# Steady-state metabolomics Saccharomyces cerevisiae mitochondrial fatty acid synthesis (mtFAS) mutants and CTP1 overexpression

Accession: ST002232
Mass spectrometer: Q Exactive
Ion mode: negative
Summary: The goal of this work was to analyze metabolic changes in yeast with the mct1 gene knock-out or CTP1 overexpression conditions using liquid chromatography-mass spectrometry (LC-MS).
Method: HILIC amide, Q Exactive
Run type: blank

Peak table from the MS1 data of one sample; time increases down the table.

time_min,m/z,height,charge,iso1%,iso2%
3.35,134.000,8.7e5,-,-,-
3.35,106.005,8.3e5,-,-,-
3.38,202.110,2.1e6,-,-,-
3.38,283.131,1.2e6,-,-,-
3.38,295.131,9.5e5,-,-,-
3.38,333.122,8.3e5,-,-,-
3.38,259.131,8.5e5,-,-,-
3.38,337.153,8.1e5,-,-,-
3.39,103.018,1.5e6,-,-,-
3.39,142.016,1.2e6,-,-,-
3.39,121.005,9.1e5,-,-,-
3.41,106.037,1.0e6,-,-,-
3.41,136.056,9.4e5,-,-,-
3.41,153.031,7.9e5,-,-,-
3.41,134.047,8.4e5,-,-,-
3.41,281.248,7.9e5,-,-,-
3.42,112.052,8.4e5,-,-,-
3.42,221.104,9.0e5,-,-,-
3.42,280.132,2.5e6,-,-,-
3.42,254.105,2.5e6,-,-,-
3.42,245.116,1.8e6,-,-,-
3.42,319.142,1.8e6,-,-,-
3.42,279.100,1.7e6,-,-,-
3.42,256.084,1.6e6,-,-,-
3.42,323.137,1.6e6,-,-,-
3.42,240.126,1.2e6,-,-,-
3.42,318.122,1.1e6,-,-,-
3.42,145.041,1.1e6,-,-,-
3.42,240.108,1.1e6,-,-,-
3.42,184.088,9.4e5,-,-,-
3.42,295.142,9.0e5,-,-,-
3.42,225.053,7.8e5,-,-,-
3.43,97.005,1.8e6,-,-,-
3.43,90.013,8.5e5,-,-,-
3.44,344.137,1.4e6,-,-,-
3.44,184.052,1.3e6,-,-,-
3.44,297.110,1.1e6,-,-,-
3.44,275.105,1.1e6,-,-,-
3.44,265.095,1.0e6,-,-,-
3.44,161.036,9.6e5,-,-,-
3.44,272.115,9.3e5,-,-,-
3.44,302.116,9.0e5,-,-,-
3.45,266.116,4.0e6,-,-,-
3.45,240.089,3.5e6,-,-,-
3.45,213.078,3.2e6,-,-,-
3.45,241.121,3.2e6,-,-,-
3.45,253.121,2.9e6,-,-,-
3.45,257.116,2.8e6,-,-,-
3.45,254.116,2.7e6,-,-,-
3.45,202.110,2.4e6,-,-,-
3.45,305.127,2.4e6,-,-,-
3.45,293.127,2.3e6,-,-,-
3.45,149.083,2.3e6,-,-,-
3.45,290.116,2.3e6,-,-,-
3.45,199.099,2.2e6,-,-,-
3.45,296.126,2.1e6,-,-,-
3.45,292.132,2.1e6,-,-,-
3.45,265.121,2.0e6,-,-,-
3.45,280.132,2.0e6,-,-,-
3.45,122.073,1.9e6,-,-,-
3.45,270.111,1.9e6,-,-,-
3.45,309.122,1.9e6,-,-,-
3.45,317.127,1.9e6,-,-,-
3.45,188.083,1.9e6,-,-,-
3.45,335.137,1.7e6,-,-,-
3.45,284.126,1.7e6,-,-,-
3.45,321.122,1.6e6,-,-,-
3.45,332.138,1.6e6,-,-,-
3.45,252.090,1.6e6,-,-,-
3.45,306.111,1.6e6,-,-,-
3.45,307.142,1.4e6,-,-,-
3.45,190.110,1.3e6,-,-,-
3.45,331.142,1.3e6,-,-,-
3.45,298.142,1.2e6,-,-,-
3.45,271.131,1.2e6,-,-,-
3.45,319.106,1.2e6,-,-,-
3.45,346.153,1.2e6,-,-,-
3.45,320.127,1.1e6,-,-,-
3.45,293.116,1.1e6,-,-,-
3.45,255.136,1.1e6,-,-,-
3.45,307.106,1.0e6,-,-,-
3.45,152.083,1.0e6,-,-,-
3.45,329.127,9.6e5,-,-,-
3.45,267.136,9.5e5,-,-,-
3.45,289.095,8.2e5,-,-,-
3.45,295.106,8.1e5,-,-,-
3.45,268.132,2.2e6,-,-,-
3.45,308.126,1.8e6,-,-,-
3.45,294.147,1.5e6,-,-,-
3.45,151.099,1.4e6,-,-,-
3.45,267.111,1.3e6,-,-,-
3.45,333.122,1.3e6,-,-,-
3.45,273.110,1.1e6,-,-,-
3.45,312.121,1.1e6,-,-,-
3.45,330.122,1.0e6,-,-,-
3.45,297.122,9.4e5,-,-,-
3.45,298.106,9.4e5,-,-,-
3.45,243.089,9.0e5,-,-,-
3.45,310.106,8.8e5,-,-,-
3.45,268.121,8.2e5,-,-,-
3.46,236.069,8.2e5,-,-,-
3.47,124.015,2.1e6,-,-,-
3.47,103.018,1.4e6,-,-,-
3.47,128.013,8.7e5,-,-,-
3.47,160.016,8.6e5,-,-,-
3.47,106.046,1.2e6,-,-,-
3.47,157.016,9.0e5,-,-,-
3.47,113.036,8.7e5,-,-,-
3.48,145.016,2.2e6,-,-,-
3.48,228.053,8.7e5,-,-,-
3.48,324.121,1.1e6,-,-,-
3.48,232.120,9.4e5,-,-,-
3.48,278.079,9.2e5,-,-,-
3.48,293.116,8.4e5,-,-,-
3.48,212.077,7.9e5,-,-,-
3.49,131.013,8.9e5,-,-,-
3.50,124.056,1.3e6,-,-,-
3.50,125.055,8.7e5,-,-,-
3.50,141.067,8.0e5,-,-,-
3.50,94.041,2.2e6,-,-,-
3.50,134.047,9.3e5,-,-,-
3.50,137.055,8.2e5,-,-,-
3.53,134.895,2.4e6,-,-,-
3.53,151.026,8.4e5,-,-,-
3.53,254.116,2.5e6,-,-,-
3.53,322.142,1.0e6,-,-,-
3.53,331.142,9.7e5,-,-,-
3.53,259.131,8.5e5,-,-,-
3.53,349.153,8.0e5,-,-,-
3.55,93.013,8.4e5,-,-,-
3.55,97.005,2.2e6,-,-,-
3.56,229.121,1.4e6,-,-,-
3.56,228.101,1.3e6,-,-,-
3.56,295.131,8.8e5,-,-,-
3.57,107.062,9.1e5,-,-,-
3.57,169.016,8.4e5,-,-,-
3.57,118.045,8.1e5,-,-,-
3.58,112.052,9.3e5,-,-,-
3.59,90.013,1.5e6,-,-,-
3.59,160.076,8.3e5,-,-,-
3.60,284.127,1.7e6,-,-,-
3.60,310.142,1.1e6,-,-,-
3.60,190.082,1.0e6,-,-,-
3.60,275.105,1.0e6,-,-,-
3.60,358.153,9.8e5,-,-,-
3.60,206.047,9.2e5,-,-,-
3.60,293.116,8.3e5,-,-,-
3.60,333.158,8.2e5,-,-,-
3.60,320.126,7.9e5,-,-,-
3.61,164.058,9.8e5,-,-,-
3.62,279.111,2.3e6,-,-,-
3.62,303.111,1.9e6,-,-,-
3.62,288.100,1.4e6,-,-,-
3.62,173.058,1.3e6,-,-,-
3.62,330.122,1.3e6,-,-,-
3.62,134.048,1.2e6,-,-,-
3.62,331.142,1.1e6,-,-,-
3.62,295.106,1.1e6,-,-,-
3.62,247.074,1.1e6,-,-,-
3.62,265.095,1.1e6,-,-,-
3.62,281.127,1.0e6,-,-,-
3.62,189.090,1.0e6,-,-,-
3.62,346.153,9.9e5,-,-,-
3.62,228.053,9.9e5,-,-,-
3.62,312.121,9.8e5,-,-,-
3.62,298.142,9.8e5,-,-,-
3.62,225.078,9.8e5,-,-,-
3.62,333.121,9.7e5,-,-,-
3.62,302.116,8.9e5,-,-,-
3.62,240.108,8.9e5,-,-,-
3.62,319.106,8.8e5,-,-,-
3.62,278.079,8.5e5,-,-,-
3.62,162.087,8.0e5,-,-,-
3.62,321.158,7.8e5,-,-,-
3.62,130.029,1.8e6,-,-,-
3.62,157.016,1.1e6,-,-,-
3.62,80.002,1.1e6,-,-,-
3.63,121.028,4.0e6,-,-,-
3.63,81.046,3.6e6,-,-,-
3.63,124.015,3.4e6,-,-,-
3.63,131.041,3.0e6,-,-,-
3.63,158.056,2.7e6,-,-,-
3.63,186.042,2.6e6,-,-,-
3.63,156.032,1.8e6,-,-,-
3.63,137.047,1.7e6,-,-,-
3.63,142.016,1.6e6,-,-,-
3.63,174.031,1.5e6,-,-,-
3.63,120.061,1.5e6,-,-,-
3.63,121.005,1.3e6,-,-,-
3.63,106.005,1.3e6,-,-,-
3.63,144.032,1.1e6,-,-,-
3.63,184.027,1.1e6,-,-,-
3.63,131.025,9.1e5,-,-,-
3.63,145.028,7.8e5,-,-,-
3.63,118.005,3.1e6,-,-,-
3.63,135.020,2.7e6,-,-,-
3.63,108.040,2.5e6,-,-,-
3.63,106.046,2.2e6,-,-,-
3.63,137.060,1.1e6,-,-,-
3.63,108.034,1.0e6,-,-,-
